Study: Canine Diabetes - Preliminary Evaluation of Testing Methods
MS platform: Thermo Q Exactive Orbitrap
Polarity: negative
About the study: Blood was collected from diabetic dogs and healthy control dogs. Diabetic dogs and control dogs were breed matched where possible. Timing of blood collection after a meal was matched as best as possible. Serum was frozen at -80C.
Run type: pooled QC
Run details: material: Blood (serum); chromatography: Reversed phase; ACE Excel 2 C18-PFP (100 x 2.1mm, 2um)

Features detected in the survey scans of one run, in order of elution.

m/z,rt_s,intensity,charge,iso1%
159.9935,45,4.8e4,-,-
134.9433,45,4.3e4,-,-
241.7579,45,3.9e4,-,-
108.9018,45,3.8e4,-,-
102.0557,45,3.4e4,-,-
150.8870,45,9.7e4,-,-
152.8840,45,8.8e4,-,-
212.8570,45,3.5e4,-,-
252.9070,46,1.5e5,-,-
198.8882,46,1.4e5,-,-
172.0058,46,1.1e5,-,-
200.8853,46,1.1e5,-,-
230.9760,46,9.9e4,-,-
258.0226,46,9.6e4,-,-
279.9794,46,7.9e4,-,-
390.0733,46,6.3e4,-,-
174.8397,46,6.1e4,-,-
351.0922,46,5.9e4,-,-
197.9852,46,4.6e4,-,-
118.9516,46,3.8e4,-,-
80.9165,46,3.8e4,-,-
220.8699,46,3.5e4,-,-
215.9955,46,1.5e5,-,-
74.9613,46,7.8e4,-,-
219.9691,46,7.3e4,1,22
254.9039,46,4.6e4,-,-
252.8435,46,3.9e4,-,-
157.8630,46,3.8e4,-,-
225.9865,46,3.7e4,-,-
243.9902,46,3.6e4,-,-
236.9685,46,5.8e4,-,-
162.9119,46,5.7e4,-,-
294.9934,46,4.3e4,-,-
262.0375,46,4.2e4,-,-
188.9071,46,3.8e4,-,-
214.8613,46,3.7e4,-,-
76.9584,46,3.4e4,-,-
232.0469,46,1.7e5,-,-
208.9170,46,1.7e5,-,-
286.0656,46,8.6e4,-,-
210.9139,46,7.0e4,-,-
234.0439,46,6.1e4,-,-
186.8918,46,5.9e4,-,-
294.0175,46,4.9e4,-,-
216.8578,46,4.4e4,-,-
222.8858,46,4.1e4,-,-
392.0258,46,3.5e4,-,-
264.0835,47,2.4e5,1,10
205.8395,47,1.6e5,-,-
207.8366,47,1.4e5,-,-
170.8709,47,1.1e5,-,-
203.9970,47,8.3e4,-,-
172.8677,47,6.6e4,-,-
86.9826,47,5.3e4,-,-
209.8338,47,4.8e4,-,-
235.9722,47,3.9e4,-,-
135.0300,47,3.7e4,-,-
138.9293,47,3.7e4,-,-
179.8415,47,3.7e4,-,-
223.8487,47,1.4e5,-,-
221.8518,47,1.3e5,-,-
136.9324,47,1.2e5,-,-
104.9536,47,1.1e5,-,-
180.8812,47,9.3e4,-,-
170.9742,47,9.1e4,-,-
126.8810,47,4.9e4,-,-
225.8457,47,4.1e4,-,-
222.8526,47,3.7e4,-,-
189.0213,47,3.5e4,-,-
220.8553,47,3.4e4,-,-
180.8996,47,1.4e5,-,-
136.9098,47,8.7e4,-,-
134.9902,47,9.1e4,-,-
210.9722,47,7.8e4,-,-
182.8965,47,4.2e4,-,-
242.0759,47,6.2e4,-,-
121.9441,47,4.9e4,-,-
133.9942,47,3.6e4,-,-
119.9470,48,1.5e5,-,-
181.9175,48,6.1e4,-,-
101.9807,48,5.6e4,-,-
235.9360,48,4.3e4,-,-
94.9804,48,3.7e4,-,-
114.0020,48,3.5e4,-,-
173.9655,48,1.7e5,-,-
279.9259,48,5.5e4,-,-
191.9462,48,1.6e5,-,-
129.9758,48,1.4e5,-,-
189.8581,48,1.4e5,-,-
187.8610,49,2.2e5,-,-
208.9369,49,3.6e4,-,-
255.8221,49,1.1e5,-,-
257.8191,49,1.1e5,-,-
259.8159,49,4.1e4,-,-
97.0115,49,1.3e5,-,-
105.0191,50,4.4e4,-,-
149.0091,50,5.8e4,-,-
88.8992,51,1.1e5,-,-
259.9858,51,4.3e4,-,-
126.9050,51,1.5e5,-,-
